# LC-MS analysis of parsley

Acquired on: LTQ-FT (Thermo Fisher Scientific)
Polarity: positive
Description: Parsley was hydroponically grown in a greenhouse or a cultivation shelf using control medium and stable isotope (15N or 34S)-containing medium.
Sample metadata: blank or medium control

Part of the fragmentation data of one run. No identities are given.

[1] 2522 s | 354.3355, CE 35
	110.9292, 55
	116.1053, 51
	264.2650, 87
	266.9550, 200
	290.9454, 45
	308.9834, 65
	310.3399, 130
	318.3883, 52
	324.1613, 147
	327.3936, 78
	336.2991, 999
	338.9973, 69
	344.7233, 56
	349.1668, 51

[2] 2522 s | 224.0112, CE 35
	152.1274, 80
	153.0225, 121
	182.9492, 999
	201.0070, 85
	205.0707, 93
	206.0708, 105
	207.1115, 131
	207.9952, 99

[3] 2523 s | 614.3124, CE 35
	193.1653, 98
	222.1794, 247
	242.8250, 84
	256.0273, 200
	272.9849, 84
	346.0338, 99
	360.1078, 94
	363.3237, 59
	403.0253, 47
	459.3716, 233
	525.8978, 102
	551.0906, 115
	566.2087, 127
	567.3054, 50
	568.9831, 211
	572.9824, 300
	586.9271, 159
	589.0097, 205
	595.5795, 888
	596.4210, 999
	597.3344, 351
	605.8481, 273

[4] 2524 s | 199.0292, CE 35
	69.0766, 107
	71.9768, 40
	78.9442, 47
	81.0560, 102
	82.9609, 194
	93.0245, 98
	94.8916, 102
	97.0474, 180
	100.1273, 83
	106.9238, 107
	111.1066, 115
	113.9437, 54
	121.0333, 141
	125.0125, 50
	128.1353, 49
	157.9862, 999
	181.1478, 71

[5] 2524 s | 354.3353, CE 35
	326.3894, 999
	336.2996, 68

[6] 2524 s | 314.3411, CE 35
	272.9330, 93
	286.3456, 528
	296.3140, 999

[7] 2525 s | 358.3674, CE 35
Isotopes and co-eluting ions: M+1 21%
	340.3665, 999
	341.4052, 95

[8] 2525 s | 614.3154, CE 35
	182.9342, 123
	234.1221, 143
	287.2657, 185
	315.2862, 233
	321.0608, 213
	382.1115, 196
	462.9299, 120
	467.1160, 148
	479.1459, 139
	481.2441, 131
	490.8044, 245
	503.9308, 131
	555.4780, 189
	568.0276, 528
	569.2735, 160
	573.4875, 180
	577.8116, 392
	578.7404, 151
	595.8204, 999
	596.4742, 787
	597.2674, 433
	598.7366, 504

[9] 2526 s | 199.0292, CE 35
	68.9640, 143
	72.0443, 46
	78.9411, 45
	80.8968, 155
	83.0367, 209
	86.0748, 43
	93.0509, 85
	95.0684, 135
	97.0920, 203
	99.9982, 98
	107.0251, 122
	111.1395, 127
	114.0495, 79
	121.0119, 153
	125.0466, 69
	127.9647, 55
	157.8800, 999
	163.1680, 45
	180.1645, 43
	181.0476, 107

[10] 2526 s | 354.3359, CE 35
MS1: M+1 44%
	166.8646, 41
	267.2276, 60
	281.1530, 63
	296.1677, 54
	308.2332, 76
	313.1305, 140
	321.9835, 70
	336.3134, 999
	337.1647, 340
	345.1405, 148

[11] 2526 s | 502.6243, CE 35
	202.8988, 83
	267.7624, 66
	268.7896, 169
	342.0909, 65
	354.2731, 99
	396.3351, 139
	405.4539, 122
	414.9005, 168
	420.8759, 112
	428.2406, 158
	438.2726, 216
	438.9026, 125
	441.2854, 86
	442.0399, 96
	454.9327, 120
	455.8990, 99
	461.0392, 96
	463.1134, 114
	483.9124, 301
	485.0810, 999
	485.7165, 73
	492.7661, 148

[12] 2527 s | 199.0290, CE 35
	66.9586, 40
	68.9428, 82
	72.0739, 53
	78.9999, 45
	82.9375, 154
	93.0608, 101
	95.0375, 82
	97.0216, 188
	100.0018, 49
	106.9698, 110
	111.0536, 96
	113.9775, 53
	121.0931, 134
	128.1387, 65
	158.0000, 999
	180.9895, 104

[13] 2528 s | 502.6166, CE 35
	268.1573, 233
	279.3375, 315
	299.0515, 81
	307.2247, 84
	330.0677, 87
	359.2390, 132
	366.8712, 78
	405.7356, 151
	412.4247, 66
	413.3117, 73
	427.1848, 78
	440.7313, 98
	448.4255, 253
	455.9405, 127
	457.4598, 160
	460.7183, 517
	461.5363, 276
	466.1234, 131
	466.7469, 238
	475.1054, 198
	485.4228, 999
	489.5696, 283

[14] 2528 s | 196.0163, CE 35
	89.0711, 55
	109.9412, 54
	137.9804, 999
	139.1361, 175
	151.1176, 46
	151.9947, 49
	154.8649, 967
	177.0610, 85
	177.9740, 109

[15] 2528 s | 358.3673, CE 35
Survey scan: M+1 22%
	101.9677, 45
	106.0422, 124
	296.3393, 139
	297.2748, 73
	298.2922, 49
	317.9402, 57
	341.4131, 999
	342.3693, 65

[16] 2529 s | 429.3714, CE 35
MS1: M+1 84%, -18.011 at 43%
	175.2003, 78
	179.0313, 46
	197.2216, 43
	199.2530, 49
	217.1938, 88
	221.1288, 140
	233.2111, 62
	235.2466, 52
	247.1146, 53
	261.0594, 42
	271.3321, 97
	275.1956, 72
	289.2248, 96
	313.2172, 67
	341.1023, 97
	353.3549, 47
	369.0699, 41
	383.3139, 63
	387.0942, 55
	411.3851, 999

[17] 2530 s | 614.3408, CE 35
	219.0964, 291
	263.3170, 497
	287.0431, 518
	305.6943, 299
	386.2074, 214
	403.2931, 429
	485.0751, 215
	508.8746, 259
	536.9998, 229
	541.1674, 201
	549.6700, 260
	553.0729, 316
	554.8089, 217
	568.1089, 393
	571.2504, 376
	572.8701, 363
	573.9304, 999
	578.0993, 569
	586.2476, 659
	589.0952, 292
	596.5997, 936
	599.9373, 289

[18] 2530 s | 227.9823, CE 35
	186.9960, 999
	210.0956, 81

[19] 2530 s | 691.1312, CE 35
	367.4410, 226
	488.4886, 157
	556.1620, 98
	576.8721, 161
	585.6970, 141
	599.0746, 193
	609.3438, 195
	632.3130, 349
	635.3499, 64
	652.5803, 167
	654.5855, 298
	660.6633, 187
	662.6620, 283
	663.4261, 91
	666.2260, 77
	667.3333, 109
	672.4745, 598
	673.2770, 999
	673.9404, 230
	681.7414, 568
	683.6459, 142

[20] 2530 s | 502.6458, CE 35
	307.0746, 60
	316.2346, 169
	329.8301, 98
	359.1903, 244
	375.2545, 103
	391.4523, 55
	405.9679, 181
	408.2334, 87
	414.9842, 104
	421.6862, 56
	427.0569, 71
	432.8759, 108
	443.2118, 98
	456.8932, 65
	457.9969, 102
	459.2780, 88
	460.9741, 141
	462.2045, 101
	466.1015, 153
	484.1332, 412
	485.2877, 999
	494.7314, 141

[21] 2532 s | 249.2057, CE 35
	100.9863, 50
	114.9347, 277
	117.0990, 75
	173.0061, 999
	174.9923, 102
	203.2154, 46
	207.9161, 78
	221.1470, 95
	231.1618, 184

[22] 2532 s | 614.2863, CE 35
	220.8575, 447
	270.9814, 166
	288.2664, 327
	302.1984, 303
	315.0038, 163
	357.3945, 268
	388.2780, 156
	425.3724, 206
	464.4557, 350
	477.5634, 240
	501.3934, 398
	509.4296, 253
	543.4548, 368
	550.9348, 201
	555.5565, 278
	569.0503, 269
	570.2206, 630
	572.8786, 707
	576.8851, 241
	596.2888, 999
	597.1102, 780
	597.8653, 327

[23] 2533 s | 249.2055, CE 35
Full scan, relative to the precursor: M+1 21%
	114.9651, 242
	117.0016, 152
	173.0418, 999
	174.9789, 79
	203.0632, 43
	220.9276, 53
	231.1507, 222

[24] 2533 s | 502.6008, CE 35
	220.2457, 48
	341.0149, 72
	344.3440, 54
	416.0486, 58
	441.9041, 40
	446.9936, 63
	455.6667, 115
	457.1945, 144
	465.7993, 72
	467.3066, 110
	474.2915, 42
	481.9584, 118
	484.2388, 242
	485.3349, 999
	486.3076, 135
	492.4352, 49

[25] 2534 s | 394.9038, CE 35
	131.1061, 126
	199.1876, 114
	226.2612, 120
	247.2637, 130
	255.2899, 223
	292.8858, 174
	313.0089, 166
	314.7061, 231
	339.1266, 705
	348.2720, 131
	349.2323, 405
	351.9677, 351
	353.2009, 202
	353.9362, 183
	355.0834, 275
	357.1371, 121
	367.4173, 135
	372.2395, 101
	376.3543, 496
	377.2181, 999
	378.0242, 120
	379.4162, 234

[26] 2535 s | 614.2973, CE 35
	265.9875, 126
	269.1835, 88
	331.3906, 83
	342.2314, 179
	462.4063, 582
	469.9714, 102
	482.8499, 88
	485.9587, 324
	488.3064, 123
	499.5242, 239
	521.0568, 176
	522.6802, 313
	541.7569, 214
	568.2996, 447
	569.3947, 102
	570.8764, 311
	572.9907, 294
	575.7854, 258
	586.7786, 107
	595.4973, 999
	596.4611, 979
	597.4907, 311

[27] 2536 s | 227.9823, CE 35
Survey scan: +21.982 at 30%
	186.9592, 999
	210.1197, 57

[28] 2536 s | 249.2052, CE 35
	114.9181, 364
	116.9827, 163
	144.0364, 52
	173.1673, 999
	175.1455, 64
	191.1700, 59
	193.0589, 62
	204.9934, 47
	207.1038, 57
	208.1817, 44
	221.1238, 127
	231.2368, 240

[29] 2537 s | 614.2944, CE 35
	227.2127, 54
	287.3442, 57
	313.8140, 108
	335.8083, 90
	403.9885, 211
	421.0881, 130
	491.3318, 61
	521.2253, 193
	526.1732, 261
	544.3961, 82
	551.4344, 52
	568.3742, 127
	573.1476, 123
	574.2967, 65
	585.8816, 150
	586.6401, 83
	592.0089, 107
	593.3275, 457
	596.2596, 999
	597.1002, 582
	599.9218, 144

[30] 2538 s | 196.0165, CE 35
	138.0833, 999
	139.0744, 162
	151.0704, 60
	151.9258, 76
	154.8463, 941
	177.0682, 65
	178.1388, 145

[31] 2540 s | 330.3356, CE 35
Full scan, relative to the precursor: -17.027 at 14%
	102.0125, 569
	106.0681, 999
	152.1472, 76
	156.1334, 58
	178.0556, 65
	183.1288, 49
	207.1271, 47
	223.2018, 53
	232.2733, 49
	246.7650, 91
	252.2915, 63
	258.9644, 86
	267.2001, 46
	269.9791, 123
	288.9622, 874
	294.3336, 176
	302.0433, 86
	306.8972, 82
	313.2833, 220

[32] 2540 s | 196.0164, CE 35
	134.9316, 42
	138.1391, 999
	139.0861, 125
	151.9949, 72
	153.1113, 57
	154.8844, 725
	175.1662, 87
	178.1229, 86

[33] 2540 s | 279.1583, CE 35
	149.0386, 379
	166.9683, 204
	204.1991, 82
	204.9530, 999
	219.0341, 42
	238.1117, 132
	243.2252, 45
	261.2937, 134

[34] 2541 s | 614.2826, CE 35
	221.1005, 79
	265.2539, 74
	314.9654, 83
	335.2949, 97
	355.8116, 97
	399.8905, 122
	414.1550, 80
	447.4622, 83
	479.1699, 61
	558.7814, 90
	560.1024, 98
	568.0883, 122
	569.1854, 236
	571.2256, 199
	572.6640, 131
	576.0860, 237
	578.9674, 168
	591.9034, 140
	595.9527, 999
	596.6292, 438
	597.3604, 297
	603.8970, 74

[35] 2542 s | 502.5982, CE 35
	169.0618, 45
	213.1372, 48
	310.7004, 58
	344.0302, 64
	364.3839, 85
	383.0517, 64
	410.2009, 62
	425.0753, 41
	427.3586, 52
	435.3312, 60
	440.5209, 40
	459.8701, 44
	466.9307, 179
	480.4633, 260
	484.4323, 327
	485.3088, 999

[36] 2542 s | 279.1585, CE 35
	149.0378, 278
	167.0021, 119
	204.9083, 999
	237.8625, 101
	261.0963, 139

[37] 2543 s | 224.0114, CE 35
	152.1268, 78
	152.9678, 115
	182.8978, 999
	200.8546, 66
	207.1082, 114
	208.1202, 86

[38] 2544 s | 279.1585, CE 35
	149.0555, 269
	166.9572, 111
	204.8226, 999
	237.9330, 99
	261.0543, 142

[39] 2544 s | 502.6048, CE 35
	218.8240, 196
	253.2298, 132
	316.9301, 130
	351.9008, 179
	381.2746, 198
	417.3613, 133
	435.4732, 333
	446.1787, 231
	449.9778, 122
	456.5573, 257
	457.4510, 125
	458.7174, 206
	461.0357, 343
	466.1830, 374
	467.0349, 227
	469.3006, 149
	473.0810, 396
	479.7787, 340
	482.3101, 169
	484.3531, 263
	485.2431, 999
	486.8381, 378

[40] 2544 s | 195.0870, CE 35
	89.0082, 64
	133.0480, 79
	138.0910, 999
	151.0939, 69
	154.0293, 67
	177.0306, 202

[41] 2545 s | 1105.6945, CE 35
	494.5838, 860
	1032.8849, 637
	1081.8171, 541
	1085.5593, 990
	1086.9597, 999
	1090.3522, 415

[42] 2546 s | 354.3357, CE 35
	326.3882, 999
	336.1816, 127

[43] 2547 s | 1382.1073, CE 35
	1183.2458, 999
	1335.6963, 608

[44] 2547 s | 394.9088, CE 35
	159.1447, 171
	198.9522, 81
	241.3053, 128
	247.8123, 142
	265.1332, 150
	283.1784, 119
	293.2494, 152
	301.2759, 94
	306.1098, 142
	311.2328, 90
	335.3386, 136
	337.7558, 129
	339.1925, 74
	347.3797, 67
	351.3936, 85
	353.4118, 251
	354.0564, 302
	372.0555, 89
	375.0594, 115
	377.4264, 999
	378.2763, 110
	385.2328, 72

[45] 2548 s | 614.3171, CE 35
	218.9696, 114
	239.0955, 79
	283.2504, 61
	384.1484, 97
	404.9894, 57
	451.0223, 90
	454.3674, 71
	462.9049, 67
	467.9604, 120
	509.2394, 166
	529.1349, 72
	538.1647, 148
	551.2497, 91
	552.2961, 64
	553.4321, 120
	558.0956, 138
	565.8666, 90
	567.7663, 86
	572.5237, 65
	577.9064, 94
	596.0850, 999
	597.0139, 219

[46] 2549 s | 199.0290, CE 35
	69.0678, 108
	71.9974, 49
	78.9332, 46
	81.0346, 99
	83.0504, 235
	86.0681, 62
	93.0404, 104
	95.0184, 134
	97.0787, 228
	100.0090, 86
	107.0702, 121
	109.0638, 41
	111.0785, 121
	114.1236, 75
	121.1063, 127
	125.0532, 41
	128.1426, 71
	157.8838, 999
	163.1060, 59
	171.1425, 40
	180.1784, 41
	181.1088, 109

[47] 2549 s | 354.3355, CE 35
	326.3897, 999
	336.2552, 91

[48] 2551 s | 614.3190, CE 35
	224.0865, 160
	344.3164, 192
	414.3816, 116
	423.4609, 127
	436.0405, 160
	454.3014, 74
	463.2021, 91
	485.4139, 77
	510.2720, 114
	541.1092, 63
	555.9866, 224
	567.4852, 125
	568.0963, 80
	570.2351, 566
	571.9948, 67
	572.9561, 132
	577.8697, 148
	579.5980, 108
	595.7647, 317
	596.4086, 999
	597.4916, 531
	603.6293, 117

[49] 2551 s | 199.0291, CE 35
	67.0118, 56
	68.9810, 129
	81.0068, 122
	83.0134, 274
	85.9902, 44
	93.0390, 98
	95.0338, 90
	96.9954, 245
	99.9683, 92
	107.0845, 114
	111.0611, 131
	113.9834, 85
	121.1002, 120
	128.1053, 67
	157.9096, 999
	163.0514, 45
	181.1122, 93

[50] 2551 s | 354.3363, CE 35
	116.1543, 44
	265.1421, 60
	267.0390, 61
	296.3232, 47
	308.3386, 137
	313.2538, 193
	318.0327, 106
	327.3240, 53
	331.3280, 51
	336.2243, 999
	337.2296, 221
	343.6638, 90

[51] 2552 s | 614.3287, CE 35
	227.0085, 70
	286.1324, 54
	287.1875, 128
	312.9474, 64
	363.3464, 79
	436.2384, 47
	442.2878, 66
	459.4268, 41
	461.0822, 58
	484.0000, 48
	524.3312, 61
	543.9089, 64
	549.9710, 103
	567.8713, 119
	569.2221, 115
	570.6446, 250
	572.8449, 81
	573.8359, 91
	576.0731, 310
	595.7980, 999
	596.8206, 402
	597.4670, 160

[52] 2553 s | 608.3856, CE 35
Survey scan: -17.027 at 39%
	547.2350, 42
	589.9433, 62
	591.2899, 999

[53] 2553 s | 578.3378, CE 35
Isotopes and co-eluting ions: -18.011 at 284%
	309.2865, 60
	367.0820, 74
	477.6501, 46
	498.0684, 56
	519.3787, 70
	533.5341, 66
	541.9840, 150
	543.2295, 183
	560.2154, 224
	561.2788, 999
	569.1360, 41

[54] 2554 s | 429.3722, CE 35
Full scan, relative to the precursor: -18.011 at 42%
	185.1580, 56
	203.1111, 81
	221.2044, 72
	229.2337, 53
	253.3101, 78
	261.2183, 88
	275.2471, 68
	285.2370, 53
	289.2793, 137
	295.3362, 98
	299.3197, 53
	303.3028, 60
	313.2214, 63
	315.3311, 89
	317.2168, 69
	341.0595, 99
	383.1024, 160
	388.0356, 109
	393.4331, 221
	410.6730, 200
	411.4112, 999
	414.2180, 53

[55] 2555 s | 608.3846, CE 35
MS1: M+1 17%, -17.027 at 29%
	309.2766, 50
	591.3984, 999

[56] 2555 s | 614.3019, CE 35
	264.7167, 165
	310.7137, 218
	365.0402, 185
	371.8495, 111
	464.1885, 140
	479.3160, 391
	483.2031, 153
	509.4508, 107
	521.1269, 211
	537.2565, 156
	542.5037, 227
	554.8073, 403
	568.3348, 297
	572.1611, 123
	578.3126, 547
	587.4557, 179
	590.9924, 356
	595.7261, 596
	596.7930, 999
	597.6372, 421
	605.5963, 631
	606.4832, 173

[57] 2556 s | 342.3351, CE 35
	296.2219, 48
	301.0279, 56
	324.3881, 999
	325.1445, 40

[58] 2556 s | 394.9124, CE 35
	134.1643, 102
	147.0772, 120
	148.9119, 84
	186.9963, 76
	223.2420, 80
	236.2959, 162
	255.2446, 212
	282.1677, 107
	293.1735, 196
	297.2922, 211
	320.8403, 80
	331.2963, 98
	339.0643, 588
	349.4114, 97
	353.0981, 115
	354.0977, 234
	359.3087, 147
	365.3747, 115
	373.6500, 121
	376.1798, 305
	377.2711, 999
	385.6751, 93

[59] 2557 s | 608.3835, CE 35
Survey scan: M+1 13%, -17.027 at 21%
	591.3270, 999

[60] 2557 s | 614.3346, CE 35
	253.3073, 71
	316.1786, 66
	329.4071, 190
	367.3788, 174
	391.6609, 157
	462.8685, 185
	465.2897, 82
	485.3688, 91
	504.2009, 506
	553.3149, 97
	555.7487, 240
	568.5695, 152
	576.1608, 77
	578.1012, 215
	586.8423, 63
	589.1906, 60
	590.3716, 84
	591.5143, 92
	595.1071, 403
	596.3533, 999
	597.4619, 495
	605.2228, 162

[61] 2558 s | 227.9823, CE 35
	186.9012, 999
	210.1896, 59

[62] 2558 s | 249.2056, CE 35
	100.8944, 48
	114.9582, 276
	116.9860, 75
	172.9769, 999
	175.0865, 75
	203.0759, 50
	207.9786, 44
	221.0160, 69
	231.1675, 189

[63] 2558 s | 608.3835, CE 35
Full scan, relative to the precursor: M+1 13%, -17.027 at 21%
	591.2800, 999
	592.4806, 292
